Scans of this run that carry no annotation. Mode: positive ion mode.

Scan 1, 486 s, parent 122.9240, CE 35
57.0545 50
73.0981 58
81.0444 100
87.0042 54
95.0597 70
108.9563 55

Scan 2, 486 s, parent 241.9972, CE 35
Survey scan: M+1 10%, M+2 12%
55.9271 21
76.0006 20
241.9972 100

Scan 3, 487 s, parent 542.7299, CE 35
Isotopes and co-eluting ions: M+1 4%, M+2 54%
122.9239 100
206.8851 71
290.8463 40

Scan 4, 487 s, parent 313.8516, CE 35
95.1006 92
122.9239 100
161.1827 91
253.3091 92
270.3040 95
273.7816 100
293.7946 83

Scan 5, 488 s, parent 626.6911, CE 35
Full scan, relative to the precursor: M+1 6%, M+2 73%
122.9238 100
206.8848 80
254.2902 3
290.8458 84
555.3117 3

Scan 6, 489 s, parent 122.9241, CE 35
60.0155 79
73.9283 100
76.0416 86
119.9893 81

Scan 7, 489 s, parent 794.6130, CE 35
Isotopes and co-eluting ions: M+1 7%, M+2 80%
122.9238 65
157.0623 3
163.8570 3
196.1158 4
206.8850 73
228.2858 3
244.2889 3
290.8461 100
369.2670 4
374.8082 8
388.4227 4
458.7694 23
516.3475 4
752.3862 4

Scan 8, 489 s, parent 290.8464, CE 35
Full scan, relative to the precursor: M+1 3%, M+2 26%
122.9239 100
206.8851 3

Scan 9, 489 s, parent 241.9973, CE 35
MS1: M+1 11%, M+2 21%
80.0634 25
105.0617 24
155.9023 27
241.9971 100

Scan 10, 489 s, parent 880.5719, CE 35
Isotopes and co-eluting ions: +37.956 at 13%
95.9054 6
112.8516 6
115.9224 7
122.9239 77
124.9220 14
152.8333 8
155.0631 8
157.1581 8
181.9590 11
189.7838 9
206.8850 94
208.8829 33
290.8460 100
292.8445 46
458.7692 21
460.7680 32
542.7311 13
544.7261 14
712.2556 10
791.8423 10

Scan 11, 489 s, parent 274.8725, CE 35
56.0859 5
105.0692 6
118.0902 5
122.9239 100
133.1305 6
196.8289 6

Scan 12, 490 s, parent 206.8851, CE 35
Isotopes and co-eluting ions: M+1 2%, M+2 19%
60.3202 4
74.6029 4
84.9280 4
97.5056 4
105.8408 4
120.7278 4
122.9239 100
148.3293 4
171.5228 4
173.4632 6

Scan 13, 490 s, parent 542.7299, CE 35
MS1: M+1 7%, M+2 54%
122.9239 100
206.8850 74
290.8459 47

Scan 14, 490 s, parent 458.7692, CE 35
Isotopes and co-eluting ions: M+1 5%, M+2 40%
122.9239 100
206.8851 49
290.8463 6

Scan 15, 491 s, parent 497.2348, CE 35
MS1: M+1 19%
115.0210 4
324.8571 4
485.1345 4
497.2348 100

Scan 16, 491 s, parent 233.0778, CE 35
59.0435 83
62.9650 91
64.0341 83
205.8367 100
218.9137 99

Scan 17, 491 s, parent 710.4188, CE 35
89.0603 6
122.9248 87
196.1845 6
206.8866 79
263.0874 6
290.8484 100
369.2206 6
380.9047 6
452.1768 6
480.3358 7
710.4243 60

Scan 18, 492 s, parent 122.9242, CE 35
59.4846 100
64.2327 90
66.6685 99
66.8703 92
81.6321 87
91.9579 92

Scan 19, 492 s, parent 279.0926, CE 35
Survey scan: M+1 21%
63.0611 29
96.1239 30
97.8620 31
219.0556 46
220.0591 100
269.9296 35

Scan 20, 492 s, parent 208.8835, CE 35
113.1294 40
117.1596 43
117.9537 42
124.9220 100
177.1015 46

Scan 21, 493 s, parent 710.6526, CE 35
88.8735 32
89.0596 39
289.0094 40
290.8477 100
471.0174 37
474.7619 41
489.9312 36

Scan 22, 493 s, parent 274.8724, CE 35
62.9347 6
122.9240 100

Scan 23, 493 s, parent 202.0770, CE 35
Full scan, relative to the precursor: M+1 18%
62.0506 4
95.0034 3
102.0908 4
176.8840 3
198.0295 3
200.0610 4
202.0770 100

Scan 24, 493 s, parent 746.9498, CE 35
89.0593 18
92.9240 5
122.9235 11
133.0854 16
138.9833 10
274.8726 11
297.8564 12
424.0599 11
575.7920 11
746.9489 100

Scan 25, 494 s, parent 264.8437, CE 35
84.9963 13
90.6141 15
92.7326 14
112.8952 100
131.4638 15
133.0785 12
168.2742 14
173.4574 59
173.4660 25
215.6279 14

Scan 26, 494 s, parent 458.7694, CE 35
78.0439 78
122.9241 100
123.8289 90
187.8578 80
247.2650 67
335.3416 79
346.1215 91
354.2611 88
373.0574 87

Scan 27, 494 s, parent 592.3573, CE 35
87.0433 66
89.0593 100
114.8968 72
262.2440 66
586.5287 78

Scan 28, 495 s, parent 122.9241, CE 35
57.4523 91
66.3113 90
84.3885 99
88.8444 91
91.3906 90
93.7492 94
115.9482 100

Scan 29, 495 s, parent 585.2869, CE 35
90.0113 12
109.0778 11
238.9224 11
304.1563 11
384.1882 13
541.1785 12
585.2861 100

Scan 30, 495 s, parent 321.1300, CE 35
59.6635 49
90.6002 39
90.7969 36
120.2027 33
138.7245 42
147.3377 38
147.3459 49
147.3563 71
147.3660 55
147.3754 61
173.4620 85
321.1292 100

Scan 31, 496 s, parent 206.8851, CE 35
62.6281 28
62.6301 29
67.2770 30
67.7712 30
84.2667 25
88.5207 25
90.8401 24
91.6115 31
92.7038 29
136.4433 26
140.9116 29
142.3041 28
149.1327 25
173.4578 100
173.4655 45
177.6602 29

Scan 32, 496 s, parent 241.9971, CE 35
70.0649 28
72.0805 41
85.0146 29
86.0596 95
87.0996 28
95.0383 31
129.1017 100
147.9316 36
155.9109 31
200.1798 28
236.8700 28

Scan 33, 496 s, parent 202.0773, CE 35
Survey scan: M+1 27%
58.0356 2
68.0740 3
70.0647 4
75.9345 2
102.0908 3
121.1140 3
202.0769 100

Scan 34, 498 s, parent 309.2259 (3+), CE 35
99.0405 15
106.1447 13
117.2297 15
118.7806 15
144.1330 20
153.9928 17
170.5547 19
173.4602 100
176.0272 20
180.8465 17
193.7694 20
257.8763 48
285.8699 23
289.2859 24
373.2604 20
427.1252 24
554.8190 24
618.5366 26
876.2617 23

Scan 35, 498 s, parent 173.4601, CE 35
55.0095 95
57.8922 85
76.0729 100
92.9150 92
164.0847 92

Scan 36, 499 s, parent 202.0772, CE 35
58.0648 3
84.0803 3
144.1012 100
202.0769 13

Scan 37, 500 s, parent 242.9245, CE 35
70.0647 100
101.0761 80
179.9007 94

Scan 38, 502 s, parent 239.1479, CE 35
73.2008 10
99.6603 10
108.0479 10
109.0321 10
165.3607 11
173.4596 100
179.4290 10
197.1035 10
199.5640 11

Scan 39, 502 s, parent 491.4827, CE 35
70.9921 48
85.8636 41
89.0592 100
133.0207 42
133.0850 63
142.0223 47
218.2291 45

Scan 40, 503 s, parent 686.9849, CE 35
80.9854 88
89.0592 100
227.2550 82
411.4533 76

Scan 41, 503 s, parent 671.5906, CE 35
259.7383 94
270.9044 89
523.4269 100
537.4744 95
540.9915 89

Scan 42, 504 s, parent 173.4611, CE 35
51.3620 16
65.0062 15
67.3606 15
67.8562 15
90.4944 16
145.3607 16
157.5770 17
160.5941 16
164.6074 18
173.4590 100

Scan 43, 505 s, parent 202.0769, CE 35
58.0648 3
144.1013 100
202.0769 8

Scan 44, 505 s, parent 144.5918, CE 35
58.0648 100
72.0804 9
84.0804 77
102.0545 16

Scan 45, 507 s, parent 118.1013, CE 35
58.0648 100
59.0726 59

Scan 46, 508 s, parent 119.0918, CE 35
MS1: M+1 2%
58.0648 33
59.0681 43
59.0726 18
60.0760 26
119.0891 100

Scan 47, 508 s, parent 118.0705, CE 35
58.0648 100
59.0726 67

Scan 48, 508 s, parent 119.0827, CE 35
58.0648 71
59.0681 100
59.0726 50
60.0697 8
60.0760 66

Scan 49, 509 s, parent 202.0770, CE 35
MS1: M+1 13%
144.1013 100
202.0770 65

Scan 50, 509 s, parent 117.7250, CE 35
58.0648 100
59.0726 47
72.0804 6

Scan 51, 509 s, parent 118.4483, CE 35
58.0648 100
59.0726 52

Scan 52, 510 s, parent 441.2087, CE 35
70.0648 87
147.9545 63
296.1234 100
296.3168 61
375.2074 64

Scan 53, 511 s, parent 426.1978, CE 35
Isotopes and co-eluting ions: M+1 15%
70.0648 100
91.8988 53
169.9458 63
183.0757 66
252.3111 46
254.1130 88
295.9386 58
341.7110 56

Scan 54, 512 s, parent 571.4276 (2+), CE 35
133.0854 91
147.3421 63
147.3511 100
147.3610 99
147.3690 72
147.3784 57
147.3879 58
173.4577 100
189.7239 49
206.0564 49
230.1603 50
270.1176 54
293.4143 54
327.3967 52
401.8871 55
433.1533 52
440.1273 53
461.5785 58
559.5803 62
758.9340 66
941.6171 71
946.6884 62

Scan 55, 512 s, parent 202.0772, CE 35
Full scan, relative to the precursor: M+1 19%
84.0803 4
91.0730 3
121.9917 3
125.1541 3
144.1013 100
159.0432 3
169.9528 3
199.7602 4
202.0770 99

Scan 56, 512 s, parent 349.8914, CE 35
76.9115 37
90.9762 100
122.0799 36
209.1068 36
333.0674 43

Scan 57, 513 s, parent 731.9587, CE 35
89.0598 100
97.9978 31
133.0354 31
133.0860 46
219.8226 33
228.1327 33
273.8598 31
287.9131 30
296.1601 35
323.3111 38
459.2892 37
473.7629 31
534.3332 33
570.1309 33
584.1890 33
717.4630 37

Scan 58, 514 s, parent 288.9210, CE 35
57.0696 70
88.0371 27
90.9762 100
112.8741 31
115.9597 28
163.8456 34
171.1372 60
186.0585 30
220.9342 32
276.2974 35

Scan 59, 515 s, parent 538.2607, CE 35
80.1080 39
85.8847 35
87.9440 32
89.0592 95
111.1055 34
123.8672 37
238.1527 36
249.3066 38
283.7842 42
296.1236 98
367.1609 100
491.3709 40

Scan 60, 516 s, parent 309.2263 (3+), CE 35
101.9684 11
118.7202 13
119.1764 13
120.0272 13
124.3708 15
126.4009 15
139.0517 15
150.4175 16
154.2572 17
173.4578 100
194.0404 20
249.0397 21
257.8758 26
723.7637 25
729.9285 30
753.1625 24
868.7075 22

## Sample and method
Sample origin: Homo sapiens
Instrument: Obitrap ID-X Tribrid
This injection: clinical group: deceased body donor; time: 872 days post-mortem; method: HILIC, positive ESI, metabolomics; material: tibial bone; decomposition stage: Skeletonised
Data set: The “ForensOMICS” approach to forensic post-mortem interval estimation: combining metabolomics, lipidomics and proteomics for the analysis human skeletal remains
